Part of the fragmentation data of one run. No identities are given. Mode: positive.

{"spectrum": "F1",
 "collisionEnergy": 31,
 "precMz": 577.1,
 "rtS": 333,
 "mass_to_charge": [559.5,545.4,558.4,577.4,544.5,521.4,517.2,516.4,520.2,546.0,532.2,553.9,551.3,253.1,268.6,525.5,488.1,502.6,432.8,548.9,425.1,313.1],
 "rel": [999,826,623,620,555,533,521,438,376,372,336,323,303,279,270,269,247,241,232,231,230,207]}

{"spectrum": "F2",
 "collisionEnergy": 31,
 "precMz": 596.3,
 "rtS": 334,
 "mass_to_charge": [578.1,577.3,289.0,290.0,433.8,361.9,361.0,506.0,432.9,216.6,288.4,505.1,217.6,576.3,360.3,504.0,431.7,579.1,359.0],
 "rel": [999,431,345,274,162,130,111,107,100,67,67,56,50,36,31,22,15,14,11]}

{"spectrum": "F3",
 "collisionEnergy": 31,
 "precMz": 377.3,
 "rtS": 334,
 "mass_to_charge": [359.2,360.1,341.2,361.1,333.3,363.1,346.3,307.2,305.2,200.0,223.3,349.1,195.2,248.1,321.4,330.2,320.3,344.5,287.4,211.1,156.3,219.1],
 "rel": [999,308,215,160,157,142,141,131,112,112,110,108,103,101,101,98,95,92,92,87,83,81]}

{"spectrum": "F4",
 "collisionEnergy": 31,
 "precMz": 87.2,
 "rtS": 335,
 "mass_to_charge": [55.1,69.2,57.2,87.3,59.1],
 "rel": [999,573,95,17,16]}

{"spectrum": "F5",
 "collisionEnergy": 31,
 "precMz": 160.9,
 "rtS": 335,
 "mass_to_charge": [129.0,143.1,128.0,142.0,118.1,114.1,133.2,144.1,117.0,101.1,115.1,132.1,87.2,119.1],
 "rel": [999,85,50,41,29,27,26,23,21,14,13,12,11,10]}

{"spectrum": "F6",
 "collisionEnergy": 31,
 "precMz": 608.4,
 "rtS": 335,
 "mass_to_charge": [591.2,590.4,559.6,589.0,575.4,558.9,572.6,576.6,311.4,312.3,336.5,577.4,592.3,565.4,571.8,367.1,594.5,581.2,539.0,540.9,547.0,573.8],
 "rel": [999,451,100,84,51,37,35,31,27,25,19,17,16,15,15,13,13,12,12,12,11,11]}

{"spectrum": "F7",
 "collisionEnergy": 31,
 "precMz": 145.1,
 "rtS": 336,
 "mass_to_charge": [85.1,127.1,86.1,103.2,101.1,99.1,126.3,98.1],
 "rel": [999,552,64,51,42,36,36,32]}

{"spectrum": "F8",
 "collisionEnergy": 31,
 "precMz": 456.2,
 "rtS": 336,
 "mass_to_charge": [439.2,438.6,423.2],
 "rel": [999,101,11]}

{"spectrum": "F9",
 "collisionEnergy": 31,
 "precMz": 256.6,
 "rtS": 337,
 "mass_to_charge": [102.1,88.1,256.3,116.1,239.2,130.2,172.1,238.2,225.1,158.2,224.0,186.3,200.2,144.1,100.1,97.1,214.2,93.1,74.2,213.2,242.2,201.2],
 "rel": [999,978,835,412,275,209,165,163,160,159,142,140,135,132,95,91,78,73,70,68,66,58]}

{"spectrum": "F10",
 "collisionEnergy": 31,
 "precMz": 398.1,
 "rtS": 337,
 "mass_to_charge": [365.2,367.1,381.3,379.2,338.8,371.0,321.0,370.3,366.3,337.0,369.1,323.4,293.3,353.0,380.2,277.1,279.1,357.1,341.3,351.2,289.3,324.2],
 "rel": [999,744,564,508,419,334,286,225,222,218,203,188,180,163,141,139,138,134,133,131,130,128]}

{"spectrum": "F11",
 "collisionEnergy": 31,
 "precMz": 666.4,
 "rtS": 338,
 "mass_to_charge": [288.9,649.1,432.9,360.9,505.0,648.4,576.9,431.4,216.8,504.2,360.2,215.9,432.1,430.6,635.6,359.2,399.3,575.9,503.2,215.2,639.5,633.4],
 "rel": [999,960,398,324,232,213,183,168,143,87,59,37,37,31,25,17,16,15,14,13,13,10]}

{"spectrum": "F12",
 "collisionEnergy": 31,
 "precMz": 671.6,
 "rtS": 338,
 "mass_to_charge": [653.2,642.4,599.3,316.9,309.0,651.3,607.2,433.6,217.8,603.0,323.4,432.3,489.3,283.4,627.3,638.8,353.4,628.9,278.4,405.2,337.7,311.2],
 "rel": [999,460,260,220,212,207,198,189,170,140,137,136,124,119,118,114,113,110,106,103,102,102]}

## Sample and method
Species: Rattus norvegicus
Instrument: Thermo Q Exactive Orbitrap
Material: brain tissue
Method: positive mode, reversed phase C18-PFP
Run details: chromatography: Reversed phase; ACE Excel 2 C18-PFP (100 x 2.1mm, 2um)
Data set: Cocaine administration and withdrawal
Accession: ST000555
